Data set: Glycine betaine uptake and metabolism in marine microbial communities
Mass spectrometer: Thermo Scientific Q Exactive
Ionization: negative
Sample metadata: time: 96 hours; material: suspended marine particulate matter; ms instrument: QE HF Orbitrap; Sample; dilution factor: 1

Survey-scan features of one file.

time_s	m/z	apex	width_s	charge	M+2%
259	162.0664	2.4e5	11	-	-
259	121.0396	2.2e5	8	-	-
259	173.0823	2.2e5	13	-	-
259	162.0776	2.2e5	11	-	-
259	134.0713	2.1e5	17	-	-
259	189.0775	1.9e5	6	-	-
259	216.0886	1.4e5	8	-	-
259	87.0076	1.3e5	8	-	-
259	88.0027	1.2e5	13	-	-
260	61.0167	7.9e5	10	-	-
260	112.9980	1.7e5	71	-	-
261	107.0239	3.1e5	11	-	-
261	61.0267	2.7e5	10	-	-
261	72.0079	1.5e5	37	-	-
261	96.0079	1.2e5	18	-	-
261	207.0871	1.0e5	8	-	-
262	61.0089	1.6e5	11	-	-
262	284.2677	3.1e5	59	-	-
262	154.0864	1.3e5	29	-	-
263	194.0755	1.1e5	7	-	-
264	114.9350	6.6e5	8	-	-
265	60.9567	3.2e5	17	-	-
265	162.9592	2.1e5	22	-	-
265	336.3273	1.3e5	17	-	-
265	281.2484	1.1e5	7	-	-
265	90.9701	9.9e4	6	-	-
267	61.0035	2.8e5	18	-	-
267	92.0493	1.3e5	62	-	-
267	117.0182	1.0e5	7	-	-
268	100.0392	1.5e5	48	-	-
270	228.9315	1.3e5	14	-	-
270	96.9762	1.2e5	14	-	-
272	114.9350	6.9e5	12	-	-
272	137.9395	1.3e5	12	-	-
272	87.0187	1.2e5	13	-	-
273	60.8695	6.1e5	17	-	-
274	82.0398	8.2e5	4	-	-
274	65.0133	6.8e5	4	-	-
274	82.0286	5.0e5	5	-	-
274	214.0802	1.6e5	16	-	-
277	178.0803	2.7e5	22	-	-
277	227.9134	2.2e5	12	-	-
277	87.0076	1.3e5	11	-	-
277	96.9589	1.1e5	9	-	-
278	228.9316	1.7e5	12	-	-
278	188.9387	1.2e5	29	-	-
279	114.9350	5.9e5	6	-	-
279	131.0352	5.8e5	5	-	-
279	171.0667	4.8e5	7	-	-
279	146.0714	2.2e5	7	-	-
279	173.0823	2.2e5	12	-	-
279	61.0098	2.1e5	10	-	-
279	122.9664	1.5e5	35	-	-
279	190.0727	1.4e5	7	-	-
280	71.0126	6.2e5	33	-	-
280	161.0458	2.0e5	7	-	-
280	152.0456	1.3e5	7	-	-
281	74.0234	1.2e5	12	-	-
282	227.9114	2.4e5	9	-	-
283	120.0556	8.4e5	4	-	-
283	145.0510	8.1e5	4	-	-
283	92.0242	6.9e5	4	-	-
283	163.0616	6.4e5	8	-	-
283	130.0399	6.0e5	3	-	-
283	136.0506	5.8e5	7	-	-
283	133.0509	5.7e5	9	-	-
283	147.0666	5.6e5	3	-	-
283	148.0506	4.9e5	4	-	-
283	150.0663	4.9e5	6	-	-
283	105.0446	4.6e5	4	-	-
283	123.0553	4.5e5	11	-	-
283	186.0779	4.5e5	17	-	-
283	157.0510	4.4e5	13	-	-
283	134.0349	4.1e5	8	-	-
283	81.0445	3.6e5	7	-	-
283	144.0557	3.1e5	7	-	-
283	124.0505	3.1e5	9	-	-
283	175.0617	2.7e5	10	-	-
283	177.0774	2.6e5	10	-	-
283	162.0776	2.3e5	10	-	-
283	108.0554	2.0e5	10	-	-
283	184.0621	1.3e5	10	-	-
283	102.0548	1.3e5	10	-	-
284	82.0286	5.3e5	7	-	-
284	180.0932	4.1e5	36	-	-
284	111.0552	3.6e5	7	-	-
284	110.0347	3.5e5	4	-	-
284	61.9981	2.8e5	18	-	-
284	100.0028	1.2e5	4	-	-
284	172.9571	9.7e4	9	-	-
285	63.9994	1.5e5	10	-	-
286	114.9350	6.4e5	7	-	-
286	141.0003	1.4e5	13	-	-
287	61.0044	3.3e5	19	-	-
290	117.9275	2.1e5	78	-	-
291	60.8695	7.4e5	9	-	-
291	61.0102	2.0e5	14	-	-
291	87.0075	1.2e5	13	-	-
292	154.0865	1.1e5	13	-	-
293	114.9350	5.9e5	8	-	-
